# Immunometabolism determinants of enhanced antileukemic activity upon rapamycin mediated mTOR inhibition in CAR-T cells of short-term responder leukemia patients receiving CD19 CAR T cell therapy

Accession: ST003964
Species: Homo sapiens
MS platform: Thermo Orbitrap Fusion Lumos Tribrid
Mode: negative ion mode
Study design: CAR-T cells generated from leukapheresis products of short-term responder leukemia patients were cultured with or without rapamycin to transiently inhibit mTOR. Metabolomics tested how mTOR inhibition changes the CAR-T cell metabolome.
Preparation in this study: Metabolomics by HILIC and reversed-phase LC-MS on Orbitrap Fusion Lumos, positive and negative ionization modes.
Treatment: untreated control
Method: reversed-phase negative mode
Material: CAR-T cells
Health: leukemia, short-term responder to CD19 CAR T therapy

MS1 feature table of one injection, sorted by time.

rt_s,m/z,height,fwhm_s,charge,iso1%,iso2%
888,536.999,1.5e5,5,-,-,-
889,257.176,2.1e5,3,-,-,-
889,118.927,3.2e5,4,-,-,-
889,329.161,1.9e5,12,-,-,-
889,212.998,1.6e5,11,-,-,-
889,327.254,1.6e5,4,-,-,-
889,538.996,1.6e5,13,-,-,-
890,421.030,1.7e5,8,-,-,-
890,423.028,1.6e5,9,-,-,-
890,575.034,2.0e5,4,-,-,-
890,627.028,1.7e5,4,-,-,-
890,102.934,1.5e5,5,-,-,-
890,257.139,1.5e5,7,-,-,-
891,671.035,1.9e5,5,-,-,-
892,553.031,1.5e5,5,-,-,-
892,315.145,1.5e5,2,-,-,-
892,391.198,1.7e5,5,-,-,-
892,475.040,1.5e5,6,-,-,-
893,425.328,4.1e5,10,-,-,-
893,173.082,1.5e5,7,-,-,-
893,515.033,1.4e5,3,-,-,-
893,605.026,1.6e5,7,-,-,-
893,261.016,1.5e5,7,-,-,-
894,373.187,1.4e5,11,-,-,-
894,545.043,2.0e5,5,-,-,-
896,223.028,5.9e5,9,-,-,-
896,239.060,3.5e5,9,-,-,-
896,697.047,1.9e5,12,-,-,-
896,559.002,1.7e5,5,-,-,-
896,647.052,1.7e5,9,-,-,-
896,521.044,1.4e5,9,-,-,-
896,748.529,2.5e5,45,-,-,-
896,297.047,2.1e5,3,-,-,-
896,599.015,1.8e5,13,-,-,-
896,503.034,1.5e5,7,-,-,-
897,556.304,2.3e5,3,-,-,-
897,212.998,1.9e5,4,-,-,-
897,317.161,1.8e5,19,-,-,-
897,243.124,1.6e5,8,-,-,-
897,613.012,2.2e5,8,-,-,-
897,745.557,1.5e5,4,-,-,-
898,258.981,1.9e5,10,-,-,-
898,309.146,1.6e5,3,-,-,-
898,154.993,1.4e5,8,-,-,-
898,540.992,1.4e5,3,-,-,-
899,341.270,1.8e5,2,-,-,-
899,397.333,3.6e5,6,-,-,-
899,388.986,1.7e5,10,-,-,-
899,637.011,1.6e5,6,-,-,-
900,525.037,1.9e5,9,-,-,-
900,541.051,1.7e5,3,-,-,-
900,526.996,1.7e5,10,-,-,-
900,575.053,1.5e5,6,-,-,-
901,506.289,2.3e5,3,-,-,-
901,495.046,1.8e5,4,-,-,-
901,315.145,1.6e5,7,-,-,-
901,269.212,1.5e5,2,-,-,-
902,369.193,1.5e5,12,-,-,-
902,118.927,3.1e5,5,-,-,-
903,413.328,5.4e5,6,-,-,-
903,573.037,2.0e5,8,-,-,-
903,329.161,1.9e5,3,-,-,-
903,715.038,1.9e5,3,-,-,-
903,266.151,1.7e5,35,-,-,-
903,317.023,1.6e5,20,-,-,-
903,515.034,1.6e5,6,-,-,-
903,605.005,1.7e5,8,-,-,-
903,165.019,1.5e5,5,-,-,-
904,421.030,1.8e5,8,-,-,-
904,345.156,1.8e5,12,-,-,-
905,581.005,1.9e5,12,-,-,-
905,541.050,1.8e5,6,-,-,-
905,538.996,1.7e5,3,-,-,-
905,367.198,3.2e5,48,-,-,-
905,748.569,2.0e5,3,-,-,-
905,575.035,1.9e5,3,-,-,-
905,423.027,1.9e5,6,-,-,-
905,164.997,1.7e5,25,-,-,-
905,482.990,1.6e5,18,-,-,-
906,767.543,5.5e5,40,-,-,-
906,395.317,3.2e5,11,-,-,-
906,647.051,2.1e5,10,-,-,-
906,774.543,2.0e5,25,-,-,-
906,639.028,1.9e5,7,-,-,-
906,537.038,1.9e5,5,-,-,-
906,495.442,4.9e5,11,1,38,-
906,599.014,1.7e5,3,-,-,-
906,326.188,1.7e5,15,-,-,-
907,271.228,5.8e5,5,-,-,-
907,118.927,3.3e5,15,-,-,-
907,503.034,1.8e5,11,-,-,-
907,571.022,1.8e5,11,-,-,-
907,575.053,1.5e5,2,-,-,-
908,383.317,4.5e5,5,-,-,-
908,523.040,1.9e5,27,-,-,-
908,255.026,1.8e5,17,-,-,-
909,581.005,2.0e5,6,-,-,-
909,375.026,2.0e5,26,-,-,-
909,453.359,1.7e5,5,-,-,-
909,113.989,1.6e5,4,-,-,-
909,315.145,1.5e5,4,-,-,-
909,597.055,2.2e5,11,-,-,-
909,553.031,2.1e5,9,-,-,-
909,581.044,1.9e5,12,-,-,-
909,649.032,1.6e5,6,-,-,-
909,603.009,1.6e5,9,-,-,-
909,200.998,1.5e5,7,-,-,-
910,395.033,2.1e5,15,-,-,-
911,609.038,2.0e5,12,-,-,-
911,134.865,1.5e5,6,-,-,-
911,239.060,5.7e5,5,-,-,-
913,294.983,1.7e5,7,-,-,-
913,165.041,5.8e5,10,-,-,-
913,729.178,4.0e5,7,1,63,-
913,639.028,2.2e5,5,-,-,-
913,322.214,1.7e5,5,-,-,-
914,470.989,1.8e5,18,-,-,-
914,525.056,1.8e5,4,-,-,-
914,297.244,1.7e5,3,-,-,-
915,313.079,2.1e5,4,-,-,-
915,297.017,1.7e5,6,-,-,-
915,149.010,3.0e5,9,-,-,-
915,355.285,2.6e5,2,-,-,-
915,715.038,2.4e5,14,-,-,-
915,675.046,2.3e5,28,-,-,-
915,515.033,2.2e5,7,-,-,-
915,341.023,2.0e5,6,-,-,-
915,571.021,2.0e5,6,-,-,-
915,455.034,2.0e5,3,-,-,-
915,528.993,1.9e5,9,-,-,-
915,423.028,1.9e5,6,-,-,-
915,269.022,1.8e5,5,-,-,-
915,701.023,1.8e5,6,-,-,-
916,655.422,2.7e5,2,-,-,-
916,609.018,2.1e5,19,-,-,-
916,560.999,1.9e5,6,-,-,-
916,747.045,1.9e5,8,-,-,-
916,573.037,1.6e5,5,-,-,-
916,262.976,4.1e5,34,-,-,-
916,495.046,1.8e5,6,-,-,-
916,757.048,1.8e5,7,-,-,-
917,551.015,2.5e5,5,-,-,-
917,605.005,2.2e5,6,-,-,-
917,388.986,2.0e5,13,-,-,-
917,427.040,2.0e5,8,-,-,-
918,421.030,1.8e5,7,-,-,-
918,353.306,1.7e5,3,-,-,-
918,524.999,2.7e5,29,-,-,-
918,414.984,1.8e5,10,-,-,-
918,537.038,1.7e5,4,-,-,-
918,531.047,1.7e5,11,-,-,-
918,504.992,1.7e5,5,-,-,-
918,475.040,1.7e5,5,-,-,-
919,681.296,7.7e5,4,1,38,-
919,409.333,5.8e5,6,-,-,-
920,183.992,4.2e5,148,-,-,-
920,526.996,1.9e5,6,-,-,-
920,224.998,1.8e5,8,-,-,-
920,647.051,2.6e5,10,-,-,-
920,627.029,2.4e5,8,-,-,-
920,391.197,1.9e5,8,-,-,-
920,591.009,1.7e5,4,-,-,-
921,294.183,4.6e5,65,-,-,-
921,166.993,3.0e5,264,-,-,-
921,560.999,2.4e5,4,-,-,-
921,411.348,2.1e5,5,-,-,-
921,257.103,1.9e5,43,-,-,-
921,381.035,1.9e5,4,-,-,-
921,118.927,3.3e5,7,-,-,-
921,397.332,2.6e5,14,-,-,-
921,573.037,1.9e5,3,-,-,-
921,273.098,1.7e5,3,-,-,-
922,679.056,2.1e5,14,-,-,-
922,351.026,1.7e5,5,-,-,-
923,701.023,2.7e5,8,-,-,-
923,503.035,2.2e5,2,-,-,-
923,615.008,3.3e5,103,-,-,-
923,521.044,2.4e5,16,-,-,-
923,669.018,2.3e5,12,-,-,-
924,313.079,2.2e5,3,-,-,-
924,343.140,2.0e5,8,-,-,-
924,208.984,1.7e5,5,-,-,-
924,239.060,5.1e5,8,-,-,-
924,441.037,2.1e5,47,-,-,-
925,541.050,1.9e5,4,-,-,-
925,223.028,7.1e5,13,-,-,-
925,182.985,2.6e5,4,-,-,-
925,575.053,2.5e5,10,-,-,-
925,201.077,2.5e5,85,-,-,-
925,241.108,2.0e5,30,-,-,-
925,553.031,2.0e5,5,-,-,-
926,625.050,2.2e5,3,-,-,-
926,243.006,2.1e5,25,-,-,-
927,187.098,2.0e5,52,-,-,-
927,317.161,1.8e5,28,-,-,-
927,349.029,1.7e5,5,-,-,-
927,601.030,5.1e5,119,-,-,-
927,633.036,3.8e5,80,-,-,-
927,697.047,2.8e5,32,-,-,-
927,877.215,2.7e5,7,1,67,-
927,551.015,2.6e5,12,-,-,-
927,525.056,2.3e5,24,-,-,-
927,559.002,2.3e5,27,-,-,-
927,591.009,2.2e5,10,-,-,-
927,297.017,2.0e5,3,-,-,-
927,287.032,1.9e5,4,-,-,-
928,615.046,3.3e5,84,-,-,-
928,283.019,1.8e5,8,-,-,-
929,467.374,3.1e5,11,-,-,-
929,494.990,1.8e5,10,-,-,-
929,329.161,1.8e5,8,-,-,-
930,182.985,2.6e5,6,-,-,-
930,266.151,2.4e5,18,-,-,-
930,116.996,2.1e5,20,-,-,-
930,407.033,1.7e5,5,-,-,-
933,157.051,4.0e5,147,-,-,-
933,369.301,2.5e5,7,-,-,-
933,560.999,2.3e5,9,-,-,-
933,317.023,2.3e5,28,-,-,-
933,581.045,2.0e5,8,-,-,-
933,515.033,2.2e5,8,-,-,-
933,142.993,2.2e5,2,-,-,-
933,327.025,2.2e5,10,-,-,-
934,575.053,2.6e5,12,-,-,-
934,343.140,2.2e5,2,-,-,-
934,271.228,2.2e5,7,-,-,-
934,224.998,2.1e5,12,-,-,-
934,495.046,1.8e5,5,-,-,-
935,679.021,3.7e5,55,-,-,-
935,369.193,3.0e5,50,-,-,-
935,171.007,2.4e5,63,-,-,-
935,185.003,2.1e5,7,-,-,-
935,733.029,2.1e5,10,-,-,-
935,603.009,2.0e5,5,-,-,-
935,269.022,1.8e5,3,-,-,-
936,593.025,2.3e5,15,-,-,-
937,331.020,3.0e5,105,-,-,-
938,143.071,3.4e5,141,-,-,-
938,571.041,2.6e5,33,-,-,-
938,609.018,2.6e5,26,-,-,-
938,775.038,2.4e5,20,-,-,-
938,525.037,2.3e5,33,-,-,-
938,484.987,2.0e5,10,-,-,-
938,159.066,6.6e5,147,-,-,-
938,507.478,6.3e5,9,-,-,-
938,627.029,3.3e5,12,-,-,-
938,725.042,2.8e5,49,-,-,-
938,132.991,2.5e5,101,-,-,-
938,173.082,2.5e5,43,-,-,-
938,675.046,2.4e5,7,-,-,-
938,540.993,2.3e5,5,-,-,-
938,421.030,2.2e5,15,-,-,-
938,573.037,2.2e5,6,-,-,-
938,537.038,2.2e5,5,-,-,-
938,426.984,2.2e5,7,-,-,-
939,439.380,3.3e5,5,-,-,-
939,560.999,2.5e5,3,-,-,-
939,171.066,2.5e5,95,-,-,-
939,504.993,2.2e5,16,-,-,-
939,114.934,7.6e5,174,-,-,-
939,118.927,4.1e5,49,-,-,-
939,215.092,3.8e5,170,-,-,-
939,609.039,3.4e5,47,-,-,-
939,575.035,2.9e5,9,-,-,-
939,545.043,2.5e5,45,-,-,-
939,297.017,2.3e5,10,-,-,-
939,621.038,2.2e5,8,-,-,-
939,503.035,2.1e5,7,-,-,-
940,132.868,4.6e5,44,-,-,-
940,427.040,2.4e5,21,-,-,-
940,243.160,2.2e5,14,-,-,-
940,117.919,2.2e5,14,-,-,-
940,187.098,2.2e5,7,-,-,-
940,136.892,4.3e5,7,-,-,-
940,743.033,2.9e5,55,-,-,-
940,605.026,2.8e5,4,-,-,-
941,455.375,4.6e5,8,-,-,-
941,201.113,3.7e5,142,-,-,-
941,134.865,3.2e5,45,-,-,-
941,224.998,2.6e5,11,-,-,-
941,395.033,2.5e5,26,-,-,-
941,613.012,2.4e5,14,-,-,-
941,257.103,2.2e5,10,-,-,-
941,579.008,2.0e5,4,-,-,-
942,639.029,2.7e5,15,-,-,-
942,497.061,1.9e5,6,-,-,-
942,131.035,4.2e5,120,-,-,-
942,406.020,2.2e5,11,-,-,-
943,669.017,2.5e5,14,-,-,-
943,437.364,2.5e5,5,-,-,-
943,515.034,2.0e5,5,-,-,-
943,299.946,5.4e5,18,-,-,-
943,337.029,5.0e5,79,-,-,-
943,223.020,4.9e5,60,-,-,-
943,188.998,4.3e5,116,-,-,-
943,591.048,2.0e5,3,-,-,-
943,116.996,1.9e5,3,-,-,-
943,667.022,1.9e5,5,-,-,-
944,571.022,2.5e5,35,-,-,-
944,523.040,2.4e5,44,-,-,-
944,747.044,2.3e5,6,-,-,-
944,619.021,4.6e5,109,-,-,-
944,299.259,3.3e5,3,-,-,-
945,693.036,4.1e5,84,-,-,-
945,313.079,3.1e5,5,-,-,-
945,460.987,2.2e5,10,-,-,-
945,142.993,2.1e5,16,-,-,-
945,473.043,2.1e5,8,-,-,-
946,136.892,2.1e5,5,-,-,-
946,265.010,3.2e5,114,-,-,-
947,509.458,2.4e5,4,-,-,-
947,425.364,5.0e5,4,-,-,-
947,587.014,4.9e5,102,-,-,-
947,625.012,2.2e5,4,-,-,-
947,135.006,1.9e5,9,-,-,-
948,197.003,3.3e5,124,-,-,-
948,733.029,2.8e5,8,-,-,-
949,665.006,2.0e5,5,-,-,-
949,300.939,5.0e5,21,-,-,-
949,233.004,2.7e5,85,-,-,-
949,603.009,2.3e5,7,-,-,-
950,757.048,2.2e5,4,-,-,-
950,375.026,2.7e5,63,-,-,-
950,597.056,2.3e5,13,-,-,-
951,390.984,1.9e5,4,-,-,-
952,643.040,3.8e5,89,-,-,-
952,775.038,2.5e5,8,-,-,-
952,165.041,2.2e5,6,-,-,-
953,599.035,3.2e5,57,-,-,-
955,243.006,2.6e5,54,-,-,-
955,253.010,3.0e5,83,-,-,-
955,579.536,3.0e5,12,-,-,-
955,349.030,2.3e5,6,-,-,-
955,613.032,2.0e5,6,-,-,-
955,378.983,2.0e5,7,-,-,-
956,250.995,4.1e5,111,-,-,-
956,599.015,2.9e5,66,-,-,-
956,295.019,2.2e5,5,-,-,-
956,765.034,2.2e5,5,-,-,-
956,579.009,2.1e5,7,-,-,-
956,531.047,2.0e5,7,-,-,-
957,186.999,3.5e5,96,-,-,-
957,639.029,2.4e5,4,-,-,-
957,287.032,2.4e5,17,-,-,-
957,451.380,3.5e5,4,-,-,-
957,221.004,3.2e5,91,-,-,-
957,421.030,2.3e5,7,-,-,-
957,581.045,2.2e5,8,-,-,-
958,127.001,3.7e5,71,-,-,-
958,224.997,2.6e5,12,-,-,-
958,392.005,2.0e5,5,-,-,-
959,242.987,5.2e5,91,-,-,-
959,255.026,3.4e5,64,-,-,-
959,589.012,3.1e5,35,-,-,-
959,128.929,2.7e5,50,-,-,-
959,562.995,2.4e5,6,-,-,-
959,591.009,2.4e5,5,-,-,-
959,152.997,4.8e5,116,-,-,-
959,102.932,2.9e5,39,-,-,-
959,117.919,2.7e5,21,-,-,-
959,508.986,2.4e5,7,-,-,-
959,677.026,2.0e5,7,-,-,-
960,305.023,5.0e5,103,-,-,-
960,142.929,4.8e5,60,-,-,-
960,355.158,4.4e5,4,-,-,-
960,683.032,3.6e5,70,-,-,-
960,593.044,3.5e5,136,-,-,-
960,627.029,3.1e5,22,-,-,-
960,587.036,2.5e5,14,-,-,-
960,503.034,2.4e5,15,-,-,-
960,541.051,2.3e5,10,-,-,-
960,159.007,3.6e5,72,-,-,-
960,191.014,3.3e5,73,-,-,-
960,307.019,3.1e5,113,-,-,-
960,743.033,3.1e5,19,-,-,-
960,136.892,2.8e5,7,-,-,-
960,395.033,2.7e5,15,-,-,-
960,130.929,2.6e5,42,-,-,-
960,575.035,2.4e5,7,-,-,-
960,334.977,2.0e5,4,-,-,-
961,133.924,6.4e5,58,-,-,-
961,146.922,3.0e5,39,-,-,-
961,315.027,2.3e5,5,-,-,-
961,297.017,2.3e5,8,-,-,-
961,427.040,2.3e5,10,-,-,-
961,537.038,3.3e5,28,-,-,-
961,257.004,3.3e5,112,-,-,-
961,603.009,3.2e5,12,-,-,-
962,273.017,7.3e5,82,-,-,-
962,178.993,3.0e5,115,-,-,-
962,317.023,2.7e5,31,-,-,-
962,573.037,2.2e5,6,-,-,-
963,113.926,4.3e5,62,-,-,-
963,313.239,3.0e5,4,-,-,-
963,439.380,2.6e5,5,-,-,-
963,533.042,5.7e5,203,-,-,-
963,525.037,2.9e5,32,-,-,-
964,465.055,3.0e5,61,-,-,-
964,503.034,2.2e5,5,-,-,-
964,116.996,2.5e5,21,-,-,-
